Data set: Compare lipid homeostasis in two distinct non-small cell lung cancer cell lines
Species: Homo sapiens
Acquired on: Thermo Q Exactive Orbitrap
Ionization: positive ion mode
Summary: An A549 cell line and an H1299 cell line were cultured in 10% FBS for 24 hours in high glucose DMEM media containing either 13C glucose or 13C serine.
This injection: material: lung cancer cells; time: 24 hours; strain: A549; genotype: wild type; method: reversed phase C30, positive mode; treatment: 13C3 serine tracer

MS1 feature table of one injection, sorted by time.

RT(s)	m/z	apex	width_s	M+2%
126	536.254	3.9e5	8	-
126	645.466	2.2e5	14	-
126	550.270	2.1e5	7	-
126	667.479	2.0e5	11	-
126	791.560	1.8e5	15	-
126	572.417	1.6e5	15	-
126	763.041	1.4e5	12	-
126	602.450	1.4e5	13	-
126	747.534	1.9e5	17	-
126	616.443	1.9e5	14	-
126	594.432	1.6e5	15	-
127	506.348	2.7e5	21	-
127	740.527	2.2e5	14	-
127	689.994	1.6e5	12	-
127	769.547	2.0e5	14	-
127	565.411	1.5e5	9	-
127	718.509	2.0e5	13	-
128	623.453	1.8e5	12	-
128	543.398	1.6e5	12	-
128	271.220	1.5e5	27	-
128	466.259	2.4e5	18	-
128	283.188	2.0e5	8	-
128	587.424	2.1e5	18	-
128	696.500	1.9e5	14	-
128	725.521	1.7e5	16	-
129	432.274	1.4e5	30	-
130	652.474	1.6e5	14	-
130	449.294	2.2e5	28	-
130	298.347	1.8e5	8	-
130	327.078	1.8e5	7	-
130	601.440	1.6e5	12	-
130	723.602	4.3e5	20	13
130	453.369	1.9e5	9	-
131	372.136	2.4e5	7	-
131	360.311	1.7e5	7	-
131	703.508	1.8e5	14	-
131	674.484	1.7e5	14	-
131	464.374	1.4e5	20	-
133	230.248	2.3e5	8	-
134	355.245	2.7e5	11	-
